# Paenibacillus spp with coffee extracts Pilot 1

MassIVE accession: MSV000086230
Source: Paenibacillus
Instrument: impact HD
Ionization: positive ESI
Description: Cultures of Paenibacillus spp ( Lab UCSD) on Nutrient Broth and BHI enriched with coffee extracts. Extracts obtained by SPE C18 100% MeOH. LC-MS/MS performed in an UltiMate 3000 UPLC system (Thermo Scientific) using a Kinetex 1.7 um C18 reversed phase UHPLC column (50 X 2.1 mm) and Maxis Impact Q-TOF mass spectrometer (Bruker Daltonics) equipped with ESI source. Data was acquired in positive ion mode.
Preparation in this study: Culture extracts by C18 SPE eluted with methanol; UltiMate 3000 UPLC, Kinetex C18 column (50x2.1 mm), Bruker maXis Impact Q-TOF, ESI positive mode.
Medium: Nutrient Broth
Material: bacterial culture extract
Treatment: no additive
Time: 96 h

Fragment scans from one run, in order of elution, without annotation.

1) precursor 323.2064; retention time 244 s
mass/charge;rel_int %
70.024;3
84.041;4
86.056;4
93.009;3
103.020;4
104.959;6
110.034;12
120.048;10
129.072;4
130.032;9
167.035;5
185.046;34
186.049;5
194.058;9
195.035;4
231.103;3
305.187;4
323.206;100

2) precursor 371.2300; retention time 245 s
mass/charge;rel_int %
110.036;1
120.049;1
129.071;1
130.033;1
287.138;1
329.181;14
330.185;3
371.230;100

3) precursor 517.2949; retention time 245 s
mass/charge;rel_int %
84.041;3
86.056;3
110.036;5
120.048;4
129.070;8
130.034;4
142.058;4
254.196;8
255.196;3
268.114;3
269.120;5
287.136;4
387.227;3
445.272;100
446.274;29
447.285;27
448.296;6
517.295;76

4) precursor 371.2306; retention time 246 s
mass/charge;rel_int %
329.181;16
330.184;3
371.230;100

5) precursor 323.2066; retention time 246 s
mass/charge;rel_int %
70.023;6
84.004;3
84.041;4
98.939;3
104.956;4
110.036;14
130.033;8
137.040;3
175.094;4
185.048;5
194.058;8
195.063;5
231.107;4
234.026;3
237.083;5
305.184;4
321.159;5
323.207;100

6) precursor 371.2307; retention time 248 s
mass/charge;rel_int %
329.181;17
330.184;4
371.230;100

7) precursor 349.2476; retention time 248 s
mass/charge;rel_int %
81.029;25
84.006;29
84.041;25
97.027;22
98.939;22
99.044;34
110.036;40
113.025;100
115.040;45
117.059;35
120.048;25
129.072;39
130.034;35
132.048;47
134.965;20
157.095;52
278.196;23
347.204;26

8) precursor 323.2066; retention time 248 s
mass/charge;rel_int %
70.023;11
84.040;14
86.058;11
98.937;5
110.036;24
120.046;6
129.069;7
130.031;11
150.031;5
165.074;5
176.091;7
183.122;5
194.057;9
195.065;10
231.104;6
249.127;6
262.964;7
323.207;100

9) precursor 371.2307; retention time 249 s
mass/charge;rel_int %
329.181;18
330.185;3
331.186;1
371.230;100

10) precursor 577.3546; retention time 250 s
mass/charge;rel_int %
447.286;1
505.331;57
506.334;17
507.337;3
577.354;100

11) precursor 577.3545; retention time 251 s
mass/charge;rel_int %
447.286;1
505.331;60
506.334;17
507.337;3
577.354;100

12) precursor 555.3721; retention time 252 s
mass/charge;rel_int %
59.005;7
85.026;3
86.058;2
89.020;2
99.043;4
103.039;25
115.042;4
117.058;46
120.047;2
129.069;4
131.039;100
132.043;11
175.107;26
195.064;3
229.134;3
233.154;9
266.137;3
553.285;4

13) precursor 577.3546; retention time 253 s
mass/charge;rel_int %
447.285;1
503.316;1
505.331;63
506.334;18
507.337;3
575.338;4
577.354;100

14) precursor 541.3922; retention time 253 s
mass/charge;rel_int %
59.005;3
99.044;4
110.036;3
115.041;8
117.057;31
118.060;3
120.048;4
136.046;3
142.056;5
157.092;3
175.107;12
195.062;3
233.155;4
254.193;13
255.195;3
503.313;7
504.318;3
539.290;100

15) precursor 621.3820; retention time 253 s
mass/charge;rel_int %
289.928;1
321.191;2
331.941;2
351.950;2
373.954;1
393.962;5
413.970;3
415.965;3
455.981;4
457.978;1
475.989;5
477.985;8
540.003;20
541.005;3
558.014;6
563.374;6
564.379;2
621.382;100

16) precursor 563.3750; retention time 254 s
mass/charge;rel_int %
503.314;1
561.323;11
563.375;100

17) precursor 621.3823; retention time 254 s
mass/charge;rel_int %
289.928;2
321.190;1
331.941;3
351.948;2
393.961;5
413.970;4
415.965;3
455.981;5
457.978;2
475.989;6
477.985;9
540.003;25
541.005;3
558.014;8
563.375;8
564.378;2
619.367;1
621.382;100

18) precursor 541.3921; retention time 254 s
mass/charge;rel_int %
70.023;6
84.041;5
89.020;4
110.037;8
115.042;8
117.057;18
118.059;4
120.046;10
129.070;14
136.046;7
142.058;7
175.108;8
183.126;4
195.065;8
254.193;29
295.095;5
503.310;8
539.291;100

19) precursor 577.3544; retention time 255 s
mass/charge;rel_int %
254.191;1
445.271;1
503.315;72
504.319;19
505.330;32
506.334;7
507.336;2
521.328;1
575.338;100
575.794;1
577.354;49

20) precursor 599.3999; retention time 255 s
mass/charge;rel_int %
86.056;3
89.022;6
99.044;4
117.021;49
117.059;5
118.027;4
120.048;5
129.070;4
155.051;3
157.094;7
175.070;6
195.064;3
295.094;4
313.102;4
596.287;7
596.800;4
597.320;100
597.813;11

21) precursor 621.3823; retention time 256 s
mass/charge;rel_int %
289.928;5
291.924;3
331.943;9
351.950;7
393.962;16
413.970;9
415.965;9
455.983;14
457.981;4
475.989;14
477.985;23
478.981;3
540.004;61
541.006;8
558.015;20
563.375;8
619.367;8
621.382;100

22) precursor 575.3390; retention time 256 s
mass/charge;rel_int %
86.058;1
110.037;1
129.071;1
131.038;1
195.064;1
295.096;1
313.107;1
357.136;1
371.111;1
445.273;1
503.316;69
504.318;25
505.329;14
506.333;4
507.335;1
521.325;2
545.265;1
575.338;100

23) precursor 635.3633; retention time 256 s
mass/charge;rel_int %
89.021;3
120.047;2
129.069;2
133.054;3
245.206;2
263.219;5
281.231;4
317.255;2
389.203;3
505.326;4
563.338;33
564.341;11
565.345;2
577.354;5
582.303;3
633.318;24
633.818;13
635.363;100

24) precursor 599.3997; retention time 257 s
mass/charge;rel_int %
89.022;3
117.021;10
129.069;5
131.038;3
133.055;5
177.084;3
191.007;3
195.064;6
295.096;4
355.204;8
371.117;5
373.216;8
428.280;3
567.781;3
596.280;9
596.783;9
597.319;100
597.813;18

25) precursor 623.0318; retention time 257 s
mass/charge;rel_int %
289.928;7
290.914;6
331.941;12
351.950;9
393.963;24
413.970;16
415.965;14
455.982;21
457.978;7
475.989;24
477.984;38
540.004;100
541.007;10
558.015;33
619.365;7
620.369;14
621.382;29
623.031;74

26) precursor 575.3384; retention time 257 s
mass/charge;rel_int %
70.023;1
89.021;1
110.038;2
129.070;2
131.039;1
133.055;1
254.194;4
295.096;1
313.105;1
445.267;2
503.315;68
504.319;23
505.328;15
506.339;2
521.329;2
535.322;2
572.315;2
575.338;100

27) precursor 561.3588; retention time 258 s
mass/charge;rel_int %
84.041;1
89.022;1
120.047;1
129.069;1
130.035;1
133.054;1
136.045;1
177.083;1
295.092;1
319.181;1
355.207;2
373.217;1
524.278;1
528.320;1
558.342;2
558.839;1
559.344;1
561.359;100

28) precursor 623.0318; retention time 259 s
mass/charge;rel_int %
289.928;10
331.941;14
351.949;12
353.946;7
393.962;28
413.970;18
415.965;14
455.981;23
457.978;7
475.989;27
477.985;41
540.004;100
541.006;10
558.015;34
619.366;8
620.369;14
621.416;25
623.032;77

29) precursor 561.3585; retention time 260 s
mass/charge;rel_int %
70.022;2
102.028;2
103.004;3
110.035;2
120.047;2
129.068;2
355.204;5
371.201;2
373.214;3
391.188;2
505.335;6
506.339;3
523.284;2
524.283;2
524.784;2
558.334;2
559.338;5
561.359;100

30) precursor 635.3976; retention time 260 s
mass/charge;rel_int %
505.331;1
563.375;32
564.378;10
565.381;3
633.317;1
635.397;100

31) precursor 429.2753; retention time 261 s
mass/charge;rel_int %
387.227;10
388.229;3
429.275;100

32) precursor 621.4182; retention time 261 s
mass/charge;rel_int %
287.933;1
289.928;1
329.945;1
331.942;2
333.936;1
351.949;1
393.963;3
413.969;3
415.964;2
455.982;3
457.978;1
475.988;3
477.984;6
540.004;15
541.006;2
558.014;5
619.366;2
621.418;100

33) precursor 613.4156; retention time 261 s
mass/charge;rel_int %
99.043;4
103.039;19
104.043;3
115.040;2
117.057;25
131.039;100
132.043;9
175.106;15
176.111;2
189.086;4
195.064;3
233.156;6
359.201;2
376.253;3
398.231;8
399.233;3
611.327;6
611.822;4

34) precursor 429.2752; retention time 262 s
mass/charge;rel_int %
387.226;12
388.230;3
429.275;100

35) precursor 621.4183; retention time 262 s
mass/charge;rel_int %
393.963;1
413.969;1
415.966;1
455.983;1
475.990;1
477.985;2
540.004;4
558.014;1
621.418;100

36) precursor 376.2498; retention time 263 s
mass/charge;rel_int %
125.038;4
126.023;4
191.094;2
208.122;7
209.107;24
210.107;4
218.108;11
219.093;4
274.175;2
275.160;16
276.163;3
292.187;34
293.173;19
294.175;4
302.172;39
303.175;8
358.239;3
376.250;100

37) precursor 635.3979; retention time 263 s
mass/charge;rel_int %
563.375;33
564.379;10
565.382;2
635.398;100

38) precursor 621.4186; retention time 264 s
mass/charge;rel_int %
393.962;1
455.982;1
475.990;1
477.985;1
540.004;3
558.015;1
621.418;100

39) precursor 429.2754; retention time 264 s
mass/charge;rel_int %
387.226;11
388.230;3
429.276;100

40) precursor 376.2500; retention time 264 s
mass/charge;rel_int %
125.039;5
126.022;4
191.094;2
208.123;6
209.106;26
210.107;4
218.108;11
219.094;4
274.175;2
275.159;15
276.162;3
292.187;36
293.173;20
294.176;3
302.172;40
303.175;10
358.238;3
376.250;100

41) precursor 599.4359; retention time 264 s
mass/charge;rel_int %
59.005;7
89.022;5
99.044;9
115.042;15
117.057;100
118.061;7
133.056;5
157.094;8
175.107;48
176.112;11
233.154;13
295.094;4
371.117;5
371.201;6
398.233;8
596.303;12
596.801;11
597.326;45

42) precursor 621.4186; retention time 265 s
mass/charge;rel_int %
393.963;1
413.969;1
415.965;1
455.981;1
475.989;1
477.984;1
540.004;4
541.005;1
558.014;1
619.366;3
621.419;100

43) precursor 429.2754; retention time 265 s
mass/charge;rel_int %
387.226;12
388.229;3
429.275;100

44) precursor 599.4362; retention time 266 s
mass/charge;rel_int %
59.005;6
89.021;6
99.043;18
103.002;5
115.041;15
117.058;100
118.059;5
133.054;8
157.095;17
175.106;42
176.112;5
233.155;12
353.188;7
371.199;5
564.330;10
596.300;15
596.804;11
597.323;97

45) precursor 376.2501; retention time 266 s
mass/charge;rel_int %
98.938;5
125.038;5
126.022;5
191.092;4
208.121;5
209.106;39
210.107;4
218.107;12
219.094;5
275.158;24
276.165;5
292.187;43
293.173;22
294.173;5
302.173;43
303.174;11
358.237;4
376.250;100

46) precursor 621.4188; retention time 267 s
mass/charge;rel_int %
269.922;1
289.929;1
290.913;1
291.924;1
331.943;2
351.948;1
393.962;3
413.969;2
415.966;2
455.981;3
457.978;1
475.989;3
477.984;5
540.004;12
541.006;2
558.014;4
619.366;10
621.419;100

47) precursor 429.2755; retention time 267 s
mass/charge;rel_int %
158.089;1
331.199;1
387.227;12
388.232;3
427.260;1
429.275;100

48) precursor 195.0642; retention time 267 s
mass/charge;rel_int %
69.002;1
70.022;1
82.012;1
83.021;6
98.023;2
109.004;4
110.037;29
111.021;1
111.039;1
123.010;15
132.927;1
138.036;100
139.038;4
150.941;1
154.047;2
169.106;1
195.064;26

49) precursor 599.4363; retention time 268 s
mass/charge;rel_int %
89.021;31
115.042;30
117.057;43
133.055;32
157.094;17
175.105;17
177.085;21
195.064;15
519.346;32
557.309;11
560.311;11
564.328;72
564.830;54
565.336;18
571.334;19
571.836;16
596.302;21
597.323;100

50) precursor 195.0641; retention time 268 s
mass/charge;rel_int %
69.001;2
81.002;1
83.021;9
98.022;1
109.005;6
110.037;26
111.020;1
123.010;15
124.079;1
132.926;1
138.036;100
139.039;5
150.939;1
154.044;3
195.064;27

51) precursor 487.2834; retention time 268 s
mass/charge;rel_int %
86.057;1
110.037;1
129.071;1
133.056;1
195.063;2
232.150;2
295.172;1
331.161;3
353.219;1
371.229;1
387.225;3
389.208;2
411.267;1
429.275;33
430.279;9
431.282;2
445.236;5
487.283;100

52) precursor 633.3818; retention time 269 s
mass/charge;rel_int %
89.020;1
131.037;1
133.055;1
144.048;1
177.084;1
437.188;2
438.190;1
503.310;1
561.359;37
562.361;13
563.372;8
564.375;2
597.331;1
601.358;1
630.384;6
630.886;4
631.390;2
633.381;100

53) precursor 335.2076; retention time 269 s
mass/charge;rel_int %
70.023;6
84.041;7
86.057;5
98.938;7
110.036;25
120.047;12
129.072;7
130.051;5
136.045;6
154.038;6
174.104;10
176.910;7
190.133;6
256.945;7
274.959;7
292.971;14
317.199;5
335.207;100

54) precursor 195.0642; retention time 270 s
mass/charge;rel_int %
69.001;2
70.023;1
81.004;2
83.020;9
98.023;2
109.004;4
110.036;23
111.020;2
123.010;15
124.079;2
138.035;100
139.038;4
154.045;3
195.063;29

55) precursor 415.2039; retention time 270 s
mass/charge;rel_int %
91.016;4
104.025;2
105.033;1
107.050;10
108.053;1
110.035;2
117.035;2
119.052;100
120.055;12
133.035;2
135.050;15
136.053;3
413.274;1

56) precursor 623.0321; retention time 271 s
mass/charge;rel_int %
254.193;6
289.928;7
331.941;13
351.950;9
393.962;23
413.969;15
415.965;13
455.983;22
457.978;7
475.987;22
477.984;39
540.004;100
541.005;9
558.014;35
619.402;27
620.406;39
621.415;52
623.031;76

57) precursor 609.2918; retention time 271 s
mass/charge;rel_int %
107.050;5
119.052;59
120.055;6
129.022;5
131.037;3
133.033;3
133.054;3
135.049;23
136.053;3
138.036;4
147.036;2
195.064;100
196.066;11
351.171;2
369.186;3
437.185;3
607.347;14
607.402;77

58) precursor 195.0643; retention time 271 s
mass/charge;rel_int %
69.001;2
70.022;2
81.003;1
83.020;6
95.012;3
98.023;2
109.005;4
110.036;27
111.020;1
120.996;2
123.010;14
132.927;1
138.035;100
139.038;4
154.045;4
195.064;25

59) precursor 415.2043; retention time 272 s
mass/charge;rel_int %
91.016;4
103.017;1
104.024;1
105.034;3
107.050;15
110.037;2
117.036;2
119.052;100
120.055;12
133.034;3
135.050;14
136.053;2
154.130;1
155.053;7
156.056;2
297.158;1
315.172;5
413.280;3

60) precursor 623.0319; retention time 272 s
mass/charge;rel_int %
289.930;7
331.942;13
333.937;5
351.949;9
393.961;25
413.970;15
415.965;14
455.982;22
457.977;6
475.989;21
477.985;39
540.004;100
541.007;10
558.015;34
619.402;13
620.407;14
621.387;18
623.031;74
